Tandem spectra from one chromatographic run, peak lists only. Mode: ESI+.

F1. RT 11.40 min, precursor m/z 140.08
[111.092, 11]; [116.972, 1000]; [122.071, 149]; [123.055, 17]; [123.092, 39];
[126.967, 11]; [140.082, 204]

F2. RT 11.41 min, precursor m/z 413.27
[136.809, 54]; [189.015, 259]; [190.597, 60]; [235.618, 61]; [301.141, 702];
[413.264, 1000]

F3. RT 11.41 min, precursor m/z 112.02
[100.510, 763]; [100.520, 780]; [100.957, 1000]

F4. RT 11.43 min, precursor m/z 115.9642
[115.964, 627]; [116.070, 48]; [116.107, 382]; [116.144, 1000]

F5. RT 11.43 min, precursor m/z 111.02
[110.072, 32]; [111.044, 9]; [111.068, 30]; [111.092, 1000]

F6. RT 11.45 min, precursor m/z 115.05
[115.050, 758]; [115.076, 268]; [115.087, 357]; [115.095, 1000]; [115.123, 248]

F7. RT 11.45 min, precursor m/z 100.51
[100.040, 40]; [100.051, 127]; [100.076, 1000]; [100.112, 70]; [100.957, 16]

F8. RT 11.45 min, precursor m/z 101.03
[100.957, 14]; [101.035, 771]; [101.071, 1000]; [101.079, 189]; [101.108, 234]

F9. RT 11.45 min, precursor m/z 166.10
[115.964, 237]; [116.972, 58]; [120.056, 14]; [122.023, 14]; [123.021, 13];
[124.087, 1000]; [125.071, 81]; [125.082, 25]; [125.090, 13]; [133.975, 33];
[142.967, 229]; [148.112, 29]; [151.075, 39]; [166.097, 497]

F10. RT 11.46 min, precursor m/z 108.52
[107.061, 24]; [108.056, 336]; [108.081, 1000]

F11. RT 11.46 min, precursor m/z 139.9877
[116.972, 1000]; [122.071, 226]; [123.055, 24]; [123.092, 42]; [126.967, 13];
[139.988, 35]

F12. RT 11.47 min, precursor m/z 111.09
[102.956, 6]; [106.015, 11]; [111.092, 1000]

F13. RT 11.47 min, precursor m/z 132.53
[100.014, 52]; [100.021, 11]; [100.957, 16]; [101.011, 59]; [101.019, 14];
[105.070, 55]; [110.026, 10]; [112.036, 68]; [113.964, 120]; [115.964, 105];
[116.973, 62]; [117.960, 1000]; [118.968, 223]; [125.972, 45]

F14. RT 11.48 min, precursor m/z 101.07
[101.035, 452]; [101.071, 1000]; [101.108, 202]

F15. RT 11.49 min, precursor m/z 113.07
[103.045, 18]; [113.071, 1000]

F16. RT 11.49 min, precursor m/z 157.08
[115.087, 12]; [115.964, 1000]; [133.975, 159]; [139.068, 25]; [139.112, 26];
[139.123, 15]; [157.084, 657]

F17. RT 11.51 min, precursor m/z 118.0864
[100.112, 733]; [101.060, 34]; [115.964, 13]; [118.086, 1000]

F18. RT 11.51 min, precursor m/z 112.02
[100.957, 1000]; [104.952, 401]; [107.013, 220]

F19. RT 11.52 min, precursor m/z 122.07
[103.956, 207]; [105.070, 39]; [106.065, 40]; [107.073, 254]; [122.071, 1000]

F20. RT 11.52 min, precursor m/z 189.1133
[107.061, 462]; [118.949, 13]; [120.965, 10]; [121.973, 12]; [148.087, 645];
[172.087, 23]; [189.113, 1000]

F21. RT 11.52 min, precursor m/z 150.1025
[109.076, 165]; [110.060, 16]; [110.084, 144]; [119.086, 10]; [123.092, 32];
[133.076, 138]; [150.102, 1000]

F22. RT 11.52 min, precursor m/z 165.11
[107.061, 232]; [123.092, 13]; [124.087, 196]; [148.087, 620]; [165.113, 1000]

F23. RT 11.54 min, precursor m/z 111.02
[102.957, 1000]; [106.015, 215]

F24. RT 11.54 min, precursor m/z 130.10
[111.969, 15]; [112.967, 31]; [113.964, 1000]; [126.972, 11]; [130.097, 26]

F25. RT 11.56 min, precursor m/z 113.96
[100.006, 289]; [108.958, 21]; [113.964, 1000]

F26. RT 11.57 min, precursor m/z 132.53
[100.015, 68]; [100.957, 40]; [101.011, 49]; [105.070, 13]; [107.013, 10];
[112.018, 14]; [113.964, 31]; [115.964, 89]; [116.968, 17]; [117.960, 1000];
[118.960, 30]; [118.968, 193]; [122.019, 36]

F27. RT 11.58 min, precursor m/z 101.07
[100.511, 18]; [100.957, 73]; [101.071, 1000]

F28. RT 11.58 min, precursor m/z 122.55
[100.025, 1000]; [105.033, 105]; [118.035, 191]

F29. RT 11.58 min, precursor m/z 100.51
[100.076, 1000]; [100.112, 133]; [100.510, 20]; [100.957, 149]

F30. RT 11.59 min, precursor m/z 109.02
[105.956, 1000]; [107.085, 546]

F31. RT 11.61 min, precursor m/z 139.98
[111.969, 264]; [113.964, 15]; [116.966, 291]; [116.972, 1000]; [126.967, 11];
[129.979, 40]; [139.982, 353]

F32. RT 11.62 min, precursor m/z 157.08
[105.955, 24]; [113.964, 44]; [115.964, 1000]; [116.972, 21]; [126.955, 135];
[133.950, 61]; [133.976, 166]; [139.076, 14]; [139.112, 23]; [144.966, 47];
[151.961, 23]; [151.978, 16]; [157.084, 209]

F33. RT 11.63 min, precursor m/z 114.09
[113.964, 1000]; [114.092, 944]

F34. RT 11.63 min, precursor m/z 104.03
[104.009, 194]; [104.071, 334]; [104.107, 1000]

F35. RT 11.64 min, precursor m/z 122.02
[103.956, 11]; [104.009, 57]; [105.034, 11]; [116.966, 565]; [122.019, 1000]

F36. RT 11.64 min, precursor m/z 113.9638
[113.964, 859]; [114.092, 1000]

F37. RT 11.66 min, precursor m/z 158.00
[102.092, 30]; [106.992, 833]; [111.969, 89]; [116.967, 10]; [125.002, 1000];
[129.979, 13]; [139.963, 11]; [139.982, 38]; [158.003, 40]

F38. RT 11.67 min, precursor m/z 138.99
[111.044, 16]; [111.080, 12]; [113.964, 269]; [114.971, 11]; [115.970, 1000];
[116.972, 253]; [117.975, 10]; [121.028, 141]; [121.040, 60]; [121.064, 14];
[121.101, 64]; [124.978, 17]; [131.974, 78]

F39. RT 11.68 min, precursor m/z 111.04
[104.785, 1000]

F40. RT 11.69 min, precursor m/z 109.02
[107.928, 37]; [109.065, 566]; [109.076, 379]; [109.101, 1000]

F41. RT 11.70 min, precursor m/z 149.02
[103.054, 9]; [105.034, 190]; [107.951, 273]; [113.963, 11]; [115.970, 43];
[121.029, 161]; [121.039, 25]; [121.101, 32]; [121.966, 19]; [125.961, 179];
[130.966, 500]; [131.049, 42]; [138.986, 27]; [149.023, 1000]

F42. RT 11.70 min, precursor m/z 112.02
[111.969, 1000]; [112.040, 527]; [112.051, 176]; [112.085, 75]

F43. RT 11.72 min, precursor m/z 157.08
[105.955, 207]; [113.964, 91]; [115.964, 506]; [121.102, 38]; [123.966, 108];
[126.955, 1000]; [129.070, 41]; [133.950, 458]; [139.076, 59]; [139.112, 76];
[142.978, 105]; [144.966, 290]; [151.961, 196]; [157.084, 525]

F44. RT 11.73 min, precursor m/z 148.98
[105.034, 310]; [107.951, 416]; [111.045, 15]; [112.956, 15]; [115.970, 98];
[121.029, 227]; [121.040, 38]; [121.101, 45]; [121.966, 29]; [125.961, 267];
[130.966, 772]; [131.049, 73]; [138.986, 46]; [148.977, 1000]

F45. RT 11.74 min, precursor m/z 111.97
[106.964, 59]; [111.968, 1000]

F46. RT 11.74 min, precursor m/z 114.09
[108.958, 46]; [114.092, 1000]

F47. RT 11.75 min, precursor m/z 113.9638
[108.958, 20]; [113.964, 1000]

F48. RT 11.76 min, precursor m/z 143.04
[101.071, 27]; [101.951, 30]; [102.013, 128]; [113.964, 133]; [114.967, 207];
[116.966, 53]; [117.966, 93]; [118.963, 27]; [119.962, 28]; [120.024, 1000];
[125.060, 13]; [125.096, 38]; [132.976, 57]; [140.982, 27]

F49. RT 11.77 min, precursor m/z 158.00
[102.092, 18]; [106.992, 829]; [111.969, 136]; [113.964, 20]; [125.003, 1000];
[129.979, 27]; [139.963, 20]; [139.982, 33]; [141.978, 11]; [158.003, 40]

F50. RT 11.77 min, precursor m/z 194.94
[109.959, 98]; [121.101, 40]; [136.047, 42]; [141.970, 88]; [163.039, 39];
[163.075, 55]; [170.973, 56]; [171.977, 122]; [175.947, 36]; [176.933, 58];
[177.090, 33]; [177.127, 33]; [177.163, 100]; [194.943, 1000]

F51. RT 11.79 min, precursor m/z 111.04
[102.956, 1000]

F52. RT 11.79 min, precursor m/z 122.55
[100.025, 65]; [104.009, 32]; [105.034, 21]; [105.885, 17]; [116.966, 1000];
[117.966, 471]

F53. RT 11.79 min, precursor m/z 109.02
[107.086, 1000]

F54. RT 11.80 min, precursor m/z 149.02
[105.034, 223]; [107.049, 9]; [107.951, 256]; [111.044, 9]; [112.956, 9];
[115.970, 75]; [121.028, 164]; [121.101, 19]; [121.966, 8]; [125.961, 151];
[130.966, 457]; [131.049, 71]; [138.986, 25]; [149.023, 1000]

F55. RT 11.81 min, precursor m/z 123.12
[100.025, 52]; [105.034, 36]; [116.967, 261]; [117.966, 960]; [123.117, 1000]

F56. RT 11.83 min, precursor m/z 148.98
[103.055, 16]; [105.034, 484]; [107.951, 428]; [111.044, 18]; [113.964, 16];
[115.970, 128]; [121.029, 285]; [121.039, 38]; [121.101, 47]; [125.961, 268];
[130.966, 874]; [131.049, 134]; [138.986, 65]; [148.977, 1000]

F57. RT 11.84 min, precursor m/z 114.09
[108.959, 28]; [114.092, 1000]

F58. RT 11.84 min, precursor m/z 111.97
[103.108, 49]; [111.968, 1000]

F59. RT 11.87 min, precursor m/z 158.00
[102.092, 24]; [106.992, 808]; [111.969, 204]; [125.003, 1000]; [129.979, 31];
[139.963, 27]; [139.982, 22]; [158.004, 47]

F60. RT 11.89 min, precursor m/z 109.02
[109.065, 487]; [109.076, 187]; [109.101, 1000]

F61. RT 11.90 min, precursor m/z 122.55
[100.024, 20]; [104.010, 21]; [105.034, 53]; [115.970, 27]; [116.966, 1000];
[117.966, 451]

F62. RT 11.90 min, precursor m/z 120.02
[102.013, 89]; [102.092, 39]; [113.965, 18]; [114.971, 696]; [120.024, 1000]

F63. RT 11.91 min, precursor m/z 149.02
[103.054, 8]; [105.034, 194]; [107.050, 7]; [107.951, 216]; [112.955, 9];
[115.970, 64]; [121.028, 162]; [121.101, 34]; [125.961, 140]; [130.966, 421];
[131.049, 79]; [131.085, 8]; [138.985, 37]; [149.023, 1000]

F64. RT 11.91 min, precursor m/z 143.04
[101.950, 32]; [102.013, 132]; [107.086, 34]; [113.964, 197]; [114.966, 387];
[116.966, 102]; [117.966, 179]; [118.962, 63]; [119.961, 19]; [120.024, 1000];
[125.096, 71]; [131.974, 41]; [132.977, 75]; [140.982, 46]

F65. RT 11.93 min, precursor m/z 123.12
[100.025, 98]; [105.034, 117]; [112.902, 23]; [115.970, 29]; [116.966, 373];
[117.966, 1000]; [123.117, 910]

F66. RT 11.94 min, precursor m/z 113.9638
[108.959, 39]; [113.964, 1000]

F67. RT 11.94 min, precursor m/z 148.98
[103.055, 25]; [105.034, 440]; [107.086, 37]; [107.951, 421]; [111.044, 39];
[113.964, 22]; [115.970, 101]; [121.029, 308]; [121.101, 71]; [125.961, 271];
[130.966, 835]; [131.049, 127]; [138.986, 50]; [148.977, 1000]

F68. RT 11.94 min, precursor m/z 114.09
[108.959, 65]; [108.965, 9]; [114.092, 1000]

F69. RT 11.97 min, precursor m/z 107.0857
[105.045, 35]; [105.070, 531]; [107.086, 1000]

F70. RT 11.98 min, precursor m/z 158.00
[102.092, 11]; [106.992, 904]; [111.969, 233]; [113.964, 12]; [125.003, 1000];
[129.979, 33]; [139.963, 25]; [158.003, 41]

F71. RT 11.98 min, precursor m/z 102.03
[102.014, 74]; [102.063, 48]; [102.092, 1000]; [102.128, 437]

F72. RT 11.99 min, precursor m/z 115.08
[114.964, 192]; [114.971, 1000]; [115.075, 692]; [115.095, 624]; [115.123, 62]

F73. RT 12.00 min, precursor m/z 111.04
[111.044, 552]; [111.081, 1000]

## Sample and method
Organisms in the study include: Homo sapiens, Felis catus
Mass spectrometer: qExactive
Method: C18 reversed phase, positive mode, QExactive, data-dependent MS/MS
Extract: 70% methanol swab extract
Project: Fermentation Festival Samples GNPS
Keywords: Fermentation
